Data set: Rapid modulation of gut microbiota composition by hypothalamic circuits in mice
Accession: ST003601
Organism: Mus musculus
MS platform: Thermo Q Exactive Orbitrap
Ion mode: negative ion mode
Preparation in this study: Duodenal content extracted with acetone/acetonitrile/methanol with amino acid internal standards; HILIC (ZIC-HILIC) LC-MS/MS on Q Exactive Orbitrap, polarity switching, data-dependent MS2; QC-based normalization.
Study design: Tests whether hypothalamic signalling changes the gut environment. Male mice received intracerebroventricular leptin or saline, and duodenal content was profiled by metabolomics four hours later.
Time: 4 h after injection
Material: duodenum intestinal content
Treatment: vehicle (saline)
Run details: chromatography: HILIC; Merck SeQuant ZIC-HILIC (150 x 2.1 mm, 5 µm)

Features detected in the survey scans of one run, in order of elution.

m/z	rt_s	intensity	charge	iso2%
113.0564	1654	4.8e4	-	-
280.8541	1654	3.5e4	-	-
486.8753	1654	3.5e4	-	-
172.8688	1657	8.8e4	-	-
453.3051	1657	5.3e4	-	-
316.9103	1657	5.2e4	-	-
92.0351	1657	5.1e4	-	-
84.9437	1657	4.4e4	-	-
160.8981	1657	3.3e4	-	-
144.9786	1657	3.0e4	-	-
90.9812	1660	2.9e5	-	-
182.9981	1660	2.4e5	-	-
187.8732	1660	8.5e4	-	-
207.8375	1660	7.8e4	-	-
171.0786	1660	7.4e4	-	-
305.8761	1660	7.2e4	-	-
417.8731	1660	4.9e4	-	-
110.9866	1660	4.7e4	-	-
233.9305	1660	2.6e4	-	-
129.0322	1660	2.5e4	-	-
169.0630	1660	2.4e4	-	-
316.9213	1664	2.6e5	-	-
289.9020	1664	1.8e5	-	-
291.8991	1664	8.5e4	-	-
181.9482	1664	8.1e4	-	-
182.9223	1664	5.0e4	-	-
322.8389	1664	4.9e4	-	-
181.9007	1664	4.3e4	-	-
160.0415	1664	3.9e4	-	-
432.8384	1664	3.4e4	-	-
236.0053	1664	3.3e4	-	-
195.9634	1664	3.3e4	-	-
143.0362	1664	2.7e4	-	-
82.0301	1664	2.3e4	-	-
232.9320	1667	8.5e4	-	-
226.0653	1667	4.5e4	-	-
145.8633	1667	4.1e4	-	-
172.9424	1667	3.6e4	-	-
236.9537	1667	3.3e4	-	-
154.9294	1670	5.2e4	-	-
191.8632	1670	4.0e4	-	-
100.9345	1670	3.2e4	-	-
280.2363	1670	3.2e4	-	-
90.9114	1670	3.2e4	-	-
182.9818	1673	2.7e5	-	-
390.8539	1673	5.4e4	-	-
90.9889	1673	5.0e4	-	-
117.0571	1673	4.0e4	-	-
148.9812	1673	3.9e4	-	-
235.8646	1676	5.8e4	-	-
132.0679	1676	5.2e4	-	-
214.9542	1676	3.7e4	-	-
327.0950	1676	3.4e4	-	-
157.8732	1676	2.9e4	-	-
82.9466	1680	5.3e4	-	-
349.8582	1680	4.8e4	-	-
187.8727	1680	4.4e4	-	-
180.0677	1680	4.3e4	-	-
176.0395	1680	3.8e4	-	-
249.9220	1683	8.6e4	-	-
210.9321	1683	8.3e4	-	-
264.8800	1683	8.1e4	-	-
365.8315	1683	3.5e4	-	-
269.0882	1683	2.9e4	-	-
226.1199	1683	2.8e4	-	-
301.2386	1683	2.3e4	-	-
91.0286	1686	2.1e5	-	-
157.0128	1686	1.7e5	-	-
332.8953	1686	1.1e5	-	-
262.8830	1686	1.1e5	-	-
262.9373	1686	4.0e4	-	-
248.9219	1689	6.8e5	-	-
231.9438	1689	6.5e5	-	-
161.8436	1689	1.6e5	-	-
203.9373	1689	9.5e4	-	-
159.8463	1689	6.4e4	-	-
307.8734	1689	3.7e4	-	-
250.9201	1689	3.7e4	-	-
261.8128	1689	3.6e4	-	-
210.8434	1689	2.2e4	-	-
68.9958	1692	7.4e5	-	-
182.9828	1692	3.0e5	-	-
181.9387	1692	8.8e4	-	-
253.8267	1692	6.2e4	-	-
363.8348	1692	4.9e4	-	-
120.9026	1692	4.6e4	-	-
188.9338	1692	2.9e4	-	-
91.0278	1695	2.9e5	-	-
135.0519	1695	3.1e4	-	-
267.8478	1695	2.6e4	-	-
92.0107	1699	6.4e4	-	-
246.9272	1699	5.0e4	-	-
94.0122	1699	3.7e4	-	-
126.9372	1702	9.1e5	-	-
90.9817	1702	2.3e5	-	-
220.9273	1702	4.5e4	-	-
243.0625	1702	4.0e4	-	-
146.0372	1702	3.0e4	-	-
143.0724	1702	2.0e4	-	-
86.0001	1705	8.7e5	-	-
